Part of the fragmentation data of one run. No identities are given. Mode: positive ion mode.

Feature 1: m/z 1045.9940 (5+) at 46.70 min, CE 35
1961.136 100
1992.536 82
1775.126 25
1938.775 21
1982.060 12
1969.810 12
1999.558 11
1976.905 9
1083.550 8
1997.161 7
1939.973 7
1983.413 7
1115.063 7
1944.036 6
1937.478 6
1963.925 6
1995.346 5
1959.348 5

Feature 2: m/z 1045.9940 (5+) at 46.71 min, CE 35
1197.607 100
1022.803 90
1122.212 83
1020.031 75
1000.256 49
1250.185 48
1083.149 47
942.608 40
1256.265 39
1116.423 32
1170.656 29
1359.611 28
1378.585 28
1151.723 18
1213.253 17
1024.124 16
1954.138 14
1978.008 14

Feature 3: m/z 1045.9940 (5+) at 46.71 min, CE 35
1993.362 100
1982.269 99
1881.953 70
1898.632 47
1965.738 33
1996.000 30
1976.658 24
1939.316 22
1981.270 17
899.822 17
1983.108 15
1319.408 14
1813.122 14
1969.005 14
1953.838 13
1192.187 12
940.717 11
1197.429 10

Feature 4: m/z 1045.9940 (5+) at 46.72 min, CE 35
1122.438 100
1020.043 99
1197.818 96
1023.060 77
1256.657 72
1250.469 52
1083.314 51
1000.261 41
1321.984 38
1359.659 35
942.729 30
1116.481 30
1378.635 29
1170.754 27
1151.816 26
1934.203 26
991.687 23
1978.772 22

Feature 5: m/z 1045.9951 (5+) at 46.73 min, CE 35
1985.817 100
1976.901 88
1970.397 59
1957.187 39
1949.690 34
1961.846 24
1979.172 17
1987.833 16
898.605 16
1239.061 15
1903.677 15
1986.453 14
1971.669 14
1017.297 13
1959.472 12
1028.648 11
1899.666 11
899.707 11

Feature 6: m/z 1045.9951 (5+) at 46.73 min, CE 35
1122.359 100
1197.693 83
1019.942 67
1023.045 67
1256.539 63
1250.118 60
1969.593 55
1000.369 53
1321.976 41
1083.239 39
942.747 35
1359.612 31
1982.278 23
1822.442 21
1813.256 20
1151.746 18
1136.797 15
1170.796 13

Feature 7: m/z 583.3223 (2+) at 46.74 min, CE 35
853.547 100
469.370 54
938.660 32
313.126 31
492.346 30
809.657 27
500.985 25
1000.537 24
575.074 23
486.843 22
560.629 22
854.553 21
680.374 20
697.470 19
567.309 15
1001.605 12
566.242 12
574.428 12

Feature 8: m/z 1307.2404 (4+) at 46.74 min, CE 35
1256.262 100
1359.332 75
1596.203 71
1443.726 55
1378.315 51
1495.832 44
1278.173 32
1249.955 28
1151.844 21
1460.936 21
1213.393 18
1883.871 16
1197.359 11
1514.868 11
1094.795 11
1170.554 10
1152.834 8
1819.270 7

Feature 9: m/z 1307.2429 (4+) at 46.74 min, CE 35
1256.342 100
1359.411 84
1596.367 62
1982.187 56
1378.545 52
1495.948 41
1443.724 40
1278.189 38
1250.110 35
1151.828 22
1213.334 19
1461.088 19
1094.744 17
1170.619 13
1884.219 13
1666.513 11
1462.115 11
1152.752 9

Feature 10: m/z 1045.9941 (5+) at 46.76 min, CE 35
1023.017 100
1197.743 87
1122.464 87
1256.597 69
942.777 47
1000.333 44
1019.797 42
1250.222 40
1986.892 32
1378.559 30
991.726 29
1321.960 29
1359.539 28
1116.484 23
1083.115 21
1020.401 20
1170.794 18
1949.365 17

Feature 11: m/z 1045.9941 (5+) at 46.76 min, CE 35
1122.490 100
1023.057 73
1256.651 65
1197.857 61
1250.303 58
1000.366 50
1020.137 43
1083.437 38
942.870 31
1321.961 30
991.927 24
1116.421 19
1213.729 18
1996.672 14
1360.121 14
1151.744 13
1965.844 13
1136.655 13

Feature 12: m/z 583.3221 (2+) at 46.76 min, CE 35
853.548 100
469.373 50
1000.626 40
500.917 39
313.139 35
486.934 33
938.678 32
574.694 27
492.254 24
680.335 23
854.616 23
560.574 21
697.334 19
809.649 16
565.762 14
567.453 13
695.493 13
427.344 13

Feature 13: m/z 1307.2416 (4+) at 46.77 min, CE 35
1359.492 100
1256.389 95
1378.545 75
1596.431 65
1495.902 52
1278.363 41
1443.833 38
1249.998 30
1968.497 28
1883.986 25
1151.796 21
1213.375 19
1460.910 19
1929.386 15
1152.708 13
1461.996 12
1094.742 11
1116.379 9

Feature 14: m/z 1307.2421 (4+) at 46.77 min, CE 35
1256.261 100
1359.342 81
1596.286 78
1378.370 52
1495.841 50
1249.908 48
1994.363 46
1278.214 37
1443.721 30
1883.983 24
1213.213 23
1460.895 20
1514.842 18
1151.765 17
1094.767 15
1919.641 12
1461.973 11
1152.793 9

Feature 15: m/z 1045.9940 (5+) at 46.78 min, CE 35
1122.490 100
1197.814 76
1023.014 56
1256.743 48
1250.429 46
1083.486 43
1020.196 41
1000.427 37
1116.526 30
942.777 25
1322.347 24
1170.827 19
1359.615 18
1379.175 17
1213.526 16
1151.810 13
898.664 12
1136.815 11

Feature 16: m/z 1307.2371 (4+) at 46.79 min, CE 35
1256.419 100
1359.495 88
1596.441 84
1250.159 70
1378.505 62
1496.035 48
1278.357 44
1443.866 44
1460.955 26
1998.366 25
1151.867 22
1213.298 22
1094.729 14
1883.664 13
1515.097 13
1170.586 13
1884.464 12
1152.827 12

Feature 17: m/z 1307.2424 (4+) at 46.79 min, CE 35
1256.264 100
1359.358 81
1596.236 59
1378.302 54
1443.688 48
1249.950 35
1278.125 31
1495.715 31
1151.788 27
1460.940 26
1213.259 23
1883.589 20
1884.256 15
1170.723 15
1094.759 14
1666.314 13
1152.770 12
1997.238 10

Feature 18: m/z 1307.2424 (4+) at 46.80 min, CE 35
1256.522 100
1359.652 96
1596.550 75
1496.086 57
1378.737 56
1250.221 49
1925.374 45
1278.533 37
1443.894 31
1213.475 26
1957.423 21
1151.799 17
1884.303 17
1460.969 15
1152.858 14
1444.510 13
1461.979 12
1170.716 11

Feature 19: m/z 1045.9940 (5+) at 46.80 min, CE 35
1992.022 100
1960.702 12
1894.522 4
1984.658 4
1933.363 3
1981.258 3

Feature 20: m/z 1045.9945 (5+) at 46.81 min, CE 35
1122.535 100
1023.072 73
1885.338 67
1197.847 66
1020.005 48
1250.386 47
1256.625 42
1322.096 38
1000.506 37
1930.718 37
1083.398 32
942.811 27
1378.966 25
1360.158 21
1171.088 21
1213.735 18
1116.955 14
1136.823 14

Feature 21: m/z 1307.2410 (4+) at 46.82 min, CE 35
1256.576 100
1359.700 72
1596.765 54
1278.488 43
1378.739 41
1250.278 38
1496.058 37
1444.061 31
1151.878 23
1213.221 15
1461.024 15
1821.544 14
1883.999 14
1980.923 13
1966.173 12
1596.159 12
1462.014 11
1515.368 10

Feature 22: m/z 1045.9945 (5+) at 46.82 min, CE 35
1999.646 100
1998.772 41
1992.196 37
1979.630 28
1953.065 27
1986.072 17
1982.593 17
1905.076 14
1966.036 13
1867.145 12
1932.025 11
1987.315 10
1996.211 9
1990.891 8
1981.115 7
1964.655 6
1899.823 4
1903.023 4

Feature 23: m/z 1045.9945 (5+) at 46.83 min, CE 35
1122.744 100
1198.007 95
1023.340 83
1020.254 66
1250.583 58
1000.583 55
1257.140 44
1083.607 40
1256.466 35
1322.122 32
942.733 29
1171.093 28
943.368 24
1359.996 23
1378.808 22
991.944 21
1988.522 20
1116.885 19

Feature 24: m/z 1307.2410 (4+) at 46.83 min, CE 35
1974.430 100
1993.838 95
1979.275 89
1954.101 68
1912.743 66
1995.308 64
1973.392 56
1964.572 37
1980.792 34
1960.380 34
1970.275 31
1957.518 30
1936.834 30
1863.930 29
1858.478 28
1967.263 24
1956.279 24
1940.453 23

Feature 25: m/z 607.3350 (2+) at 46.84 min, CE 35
594.465 100
620.300 65
984.559 44
838.543 15
230.154 8
592.368 8

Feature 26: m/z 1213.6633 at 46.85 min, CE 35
984.507 100
838.437 76
594.331 67
1001.500 47
1196.668 42
821.442 13
609.455 11
1195.593 10
577.451 9
1081.691 8
774.432 5
956.727 5
740.542 4
365.247 4

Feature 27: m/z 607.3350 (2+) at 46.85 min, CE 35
594.379 100
620.258 61
984.507 49
838.466 17
621.267 11
592.324 10
595.408 9
985.572 8
230.142 7
376.205 5
717.550 3

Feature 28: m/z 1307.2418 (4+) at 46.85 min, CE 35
1359.635 100
1256.495 88
1960.424 85
1596.703 68
1378.600 61
1496.099 47
1250.260 43
1444.077 34
1278.436 33
1945.679 26
1213.464 23
1966.972 23
1926.679 20
1170.793 20
1151.783 18
1460.958 16
1257.211 16
1666.698 14

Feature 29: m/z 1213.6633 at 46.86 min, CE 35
984.511 100
594.380 84
838.448 81
1001.504 48
985.617 39
1196.583 39
839.438 26
1002.512 20
1197.595 19
595.354 16
577.500 15
1195.663 13
609.390 11
821.481 8
1081.603 6
822.607 5
365.297 4
740.442 4

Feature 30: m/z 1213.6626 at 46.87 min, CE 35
984.517 100
838.450 78
594.451 65
1001.501 47
1196.685 31
1195.836 16
577.403 13
821.437 11
609.384 8
1081.676 7
740.434 5
956.588 4
365.312 4

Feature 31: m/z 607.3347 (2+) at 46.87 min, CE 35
594.371 100
620.328 60
984.611 53
838.450 21
592.412 9
230.148 6
478.253 4
376.235 3

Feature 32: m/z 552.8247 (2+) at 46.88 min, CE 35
487.301 100
817.362 17
478.578 13
973.608 12
288.260 9
473.446 6
704.353 5
401.412 4
860.596 4
771.544 4
543.967 3

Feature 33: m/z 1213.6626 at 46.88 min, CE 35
984.534 100
594.360 77
838.451 71
1001.525 44
1196.614 35
985.537 34
839.535 21
1002.609 17
1197.669 16
1195.791 15
595.490 15
577.404 11
609.378 11
821.467 10
1081.643 6
740.402 5
741.551 4
774.435 4

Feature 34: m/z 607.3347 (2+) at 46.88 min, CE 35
594.386 100
620.304 57
984.493 44
838.479 17
621.355 10
985.596 10
595.406 8
592.297 8
230.233 7
376.156 5
839.513 3

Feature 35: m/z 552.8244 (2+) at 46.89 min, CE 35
487.358 100
817.395 17
478.610 12
973.636 10
288.220 8
473.384 7
543.920 6
704.424 4
771.571 4
401.381 4

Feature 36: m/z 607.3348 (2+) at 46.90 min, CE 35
594.446 100
620.381 65
984.456 47
838.452 20
230.126 8
592.314 8
376.090 4
330.972 3

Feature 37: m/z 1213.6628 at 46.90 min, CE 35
984.602 100
838.469 82
594.378 81
1001.579 55
1196.584 42
1195.661 14
577.381 12
609.368 11
983.982 8
1081.711 8
821.464 7
365.283 5
740.552 5
956.514 4
774.374 4
772.462 4
741.500 3
966.562 3

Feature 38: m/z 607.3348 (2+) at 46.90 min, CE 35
594.403 100
620.278 60
984.485 45
838.458 20
595.493 10
985.483 8
621.282 8
230.133 8
592.363 7
376.063 5

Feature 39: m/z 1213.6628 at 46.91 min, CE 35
984.530 100
594.376 67
838.475 65
1001.529 44
1196.618 31
985.530 31
839.490 16
1002.568 15
595.400 14
1197.713 13
1195.729 12
577.435 10
609.436 9
821.455 9
1081.509 6
365.265 5
956.635 4
740.421 4

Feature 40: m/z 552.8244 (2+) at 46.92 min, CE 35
487.346 100
817.411 16
478.609 12
973.630 9
288.225 8
543.864 6
704.412 5
473.399 5
401.332 4
771.603 4
860.583 4

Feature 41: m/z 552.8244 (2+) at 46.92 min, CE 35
487.463 100
817.403 14
478.569 12
973.600 8
288.298 7
473.390 5
543.861 5
704.374 4
818.507 4
974.595 4
401.346 3
771.506 3

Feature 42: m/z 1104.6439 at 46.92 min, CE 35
991.605 100
1087.676 26
642.559 23
973.612 22
1069.674 8
956.527 8
1086.830 7
558.036 6
974.745 5
817.620 4
704.369 4
529.391 4
624.492 4

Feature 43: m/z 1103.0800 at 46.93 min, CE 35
894.794 100
736.214 49
1069.628 43
348.351 36
1072.592 27
1085.896 26
1086.754 24
956.517 18
890.286 17
1025.761 16
611.244 13
850.875 13
1084.529 12
872.635 12
391.058 7
587.597 7
672.222 6

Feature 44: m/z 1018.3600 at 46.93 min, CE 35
640.447 100
886.557 84
787.544 74
1005.945 16
853.433 13
323.200 11
996.126 10
948.425 9
656.710 7
1001.726 7
869.784 7
997.635 7
1000.397 6
934.455 6
876.693 6
832.157 6
762.404 5
990.312 5

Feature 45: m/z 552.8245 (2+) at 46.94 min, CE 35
487.485 100
817.376 10
479.080 7
544.013 7
288.243 7
973.625 5
818.383 5
473.599 5
478.341 4
704.319 4

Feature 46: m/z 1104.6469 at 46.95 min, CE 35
991.651 100
642.515 29
973.609 23
1087.786 22
1069.715 8
1086.769 7
956.605 7
974.667 5
529.450 5
704.435 5
624.527 4
928.646 4
625.422 3
817.451 3
558.277 3
659.420 3

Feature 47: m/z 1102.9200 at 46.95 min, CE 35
1083.320 100
894.293 71
779.470 55
1065.565 53
1085.078 50
953.646 48
1006.105 44
1070.176 41
961.886 40
1017.156 36
994.462 36
857.656 36
596.437 34
1044.964 33
1080.253 31
839.596 27
904.666 24
610.536 23

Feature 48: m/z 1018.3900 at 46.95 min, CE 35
990.098 100
998.325 79
969.508 68
886.505 58
937.329 58
787.510 56
640.488 47
848.870 41
940.712 36
819.100 35
958.683 34
944.728 32
887.720 31
1000.069 29
979.974 27
917.599 24
871.994 24
850.895 23

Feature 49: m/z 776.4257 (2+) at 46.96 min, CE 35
827.393 100
725.458 84
707.247 41
1098.410 39
926.952 33
1034.021 31
758.214 29
734.024 17
976.430 13
1289.871 13
1035.119 12
977.263 12
1307.974 11
753.354 11
926.043 11
906.087 11
978.847 9
731.768 9

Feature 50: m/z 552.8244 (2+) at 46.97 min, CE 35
487.493 100
817.414 11
478.622 10
473.611 7
973.585 7
544.037 7
288.204 7
818.442 4
974.627 4
704.306 3
771.550 3

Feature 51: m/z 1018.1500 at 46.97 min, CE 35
886.397 100
991.750 80
996.195 67
969.217 59
944.276 56
999.340 56
787.187 42
989.716 40
640.630 38
907.754 37
817.797 33
300.327 26
831.724 25
590.251 23
1000.599 23
986.688 22
941.257 22
1005.448 18

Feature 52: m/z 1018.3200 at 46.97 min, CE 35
640.405 100
998.726 83
997.728 82
999.635 81
918.886 75
979.781 71
886.517 70
995.328 67
993.583 66
887.513 46
787.566 43
641.529 41
1000.613 37
902.574 31
918.061 29
990.856 25
737.495 25
537.657 24

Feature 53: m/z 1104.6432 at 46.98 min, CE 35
991.664 100
642.523 32
1087.663 28
973.589 24
1069.663 12
1086.713 10
956.608 7
624.456 6
704.369 6
558.184 5
817.461 5
529.388 4
974.735 4
945.615 4
799.581 3
772.437 3
686.407 3

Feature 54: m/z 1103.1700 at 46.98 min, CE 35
1037.587 100
953.495 93
1032.983 71
1087.950 63
1032.340 62
972.832 61
1070.201 60
904.551 57
666.865 56
1083.587 55
995.636 54
1066.173 51
1036.846 51
958.028 45
894.815 44
1034.614 41
814.215 40
937.758 38

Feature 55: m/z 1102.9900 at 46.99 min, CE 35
907.172 100
829.305 86
1046.120 82
1082.468 74
948.105 66
1047.918 57
559.923 54
915.927 48
759.026 43
799.263 41
945.194 33
399.414 29
563.409 27
711.156 26
1047.064 26
973.240 26
1030.461 24
529.705 23

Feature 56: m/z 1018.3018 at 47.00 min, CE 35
1000.003 100
640.442 100
787.479 91
845.116 47
886.312 38
1001.558 32
975.995 31
996.074 27
989.729 26
656.393 25
788.427 25
906.597 25
695.109 22
939.714 22
686.978 22
614.483 21
721.662 20
323.010 18

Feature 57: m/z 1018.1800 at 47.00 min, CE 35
787.503 100
640.405 66
886.325 56
1000.747 31
999.748 28
686.056 24
543.415 23
509.273 18
990.125 17
621.069 15
843.643 14
864.169 14
791.368 14
844.649 13
539.702 12
788.318 12
898.577 12
945.316 12

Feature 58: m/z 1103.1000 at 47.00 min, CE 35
980.891 100
406.275 28
1070.444 25
810.010 21
911.829 21
1085.674 21
828.190 17
858.694 16
870.425 13
563.586 12
988.976 10
1086.575 9
843.374 8
597.359 8
885.844 8
1055.251 8
975.612 7
686.611 7

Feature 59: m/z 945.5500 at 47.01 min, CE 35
901.670 100
917.673 75
810.383 69
846.422 53
797.176 32
771.544 30
931.946 24
776.688 20
930.763 20
507.301 18
927.875 18
614.623 15
928.550 7
816.728 6
838.730 6

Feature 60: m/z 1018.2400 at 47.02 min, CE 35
640.547 100
886.358 85
787.471 53
916.352 38
695.419 29
972.468 23
1000.681 23
753.579 22
622.340 20
887.167 18
653.554 17
868.458 17
630.310 16
973.634 16
638.825 16
788.362 15
810.555 13
999.581 13

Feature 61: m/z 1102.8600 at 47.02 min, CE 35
1085.649 100
1075.113 66
1069.866 57
1086.898 52
1068.773 45
1083.403 44
1064.315 44
1014.736 27
889.622 24
906.808 23
937.276 22
1055.061 18
808.631 17
916.772 17
907.564 15
1078.373 15
1094.902 15
1081.338 14

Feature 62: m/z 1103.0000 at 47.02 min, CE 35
1011.749 100
1022.020 89
972.226 65
1083.681 57
1045.375 52
1086.808 48
1064.664 43
1068.826 37
1077.500 33
911.908 31
961.387 30
939.885 29
875.789 29
1069.645 27
783.098 26
890.497 23
1016.307 23
1033.575 23

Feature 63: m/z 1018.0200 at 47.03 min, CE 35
787.373 100
640.608 61
886.645 44
817.553 34
895.086 34
789.808 32
857.328 31
989.767 29
999.520 28
557.531 25
868.739 23
858.600 20
957.094 20
744.487 18
612.333 16
621.526 15
769.300 14
802.416 14

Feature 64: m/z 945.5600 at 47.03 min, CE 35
904.179 100
928.441 41
791.729 16
844.231 16
931.782 13
901.716 13
324.277 12
892.812 10
802.479 9
828.427 6
698.737 6
929.432 5
389.288 5

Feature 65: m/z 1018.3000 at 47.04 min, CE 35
936.654 100
894.024 68
690.375 43
937.711 39
998.556 37
912.343 37
795.893 34
862.850 28
511.076 25
484.345 24
603.751 23
865.955 22
353.058 21
945.116 20
990.546 20
899.725 19
640.439 18
824.477 16

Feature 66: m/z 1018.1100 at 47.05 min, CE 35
886.635 100
640.562 51
1000.534 43
787.802 42
1002.693 23
989.791 19
695.478 17
895.456 17
750.242 17
918.260 15
990.735 15
697.686 13
868.475 13
674.140 12
858.723 12
879.678 12
838.450 11
675.784 11

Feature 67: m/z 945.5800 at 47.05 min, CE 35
836.299 100
928.625 70
927.806 65
937.097 35
914.490 28
653.346 27
539.342 25
814.744 18
910.707 17
499.320 17
596.924 11
713.417 9
779.263 7

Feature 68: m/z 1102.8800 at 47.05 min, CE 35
1068.243 100
1086.573 85
1082.491 60
1046.575 50
1047.459 46
1087.277 39
988.884 29
992.101 29
1072.921 26
1042.384 24
907.132 23
1069.170 23
1077.791 22
1058.197 22
1031.542 20
885.368 20
1001.899 19
1038.943 19

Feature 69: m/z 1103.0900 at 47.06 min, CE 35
1083.742 100
900.760 62
689.464 59
735.452 33
951.857 15
907.339 15
501.251 14
392.965 10

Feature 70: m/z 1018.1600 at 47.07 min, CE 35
787.336 100
640.492 52
959.294 51
747.209 44
672.356 43
788.457 42
992.690 42
989.814 40
886.628 33
999.887 32
985.107 30
990.781 29
753.085 27
834.161 25
593.577 25
658.565 23
695.192 23
772.909 21

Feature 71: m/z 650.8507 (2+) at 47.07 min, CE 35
838.549 100
707.416 60
594.421 57
1071.585 51
463.283 23
230.132 17
1001.530 10
852.971 9
300.078 9
418.239 7
568.519 6
364.086 4
868.487 4
818.433 3
571.048 3

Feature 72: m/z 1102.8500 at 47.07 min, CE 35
1082.302 100
983.122 41
1056.910 36
1068.323 25
930.173 23
940.534 22
840.911 19
969.212 18
1008.965 15
1046.566 15
850.849 14
772.428 14
959.971 14
1061.318 13
1069.380 12
911.612 12
961.197 10
1087.677 10

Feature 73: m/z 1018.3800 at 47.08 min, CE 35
1000.246 100
995.370 81
996.401 63
948.650 50
936.621 43
972.560 43
929.629 33
887.215 29
917.524 26
909.504 21
921.885 20
957.360 17
981.088 16
1009.222 16
567.504 16
695.573 15
919.739 15
974.207 15

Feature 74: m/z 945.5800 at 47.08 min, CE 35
916.569 100
929.164 53
841.572 49
885.343 46
898.706 34
913.802 33
787.363 30
894.621 29
911.798 21
914.470 21
597.908 18
927.247 18
899.806 17
932.802 17
861.573 17
850.345 17
931.412 15
785.262 14

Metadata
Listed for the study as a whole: food metagenome, blank sample
MS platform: LTQ-FT (Thermo Fisher Scientific)
Sample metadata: food: Cheeses (processed); organism: food metagenome
Project: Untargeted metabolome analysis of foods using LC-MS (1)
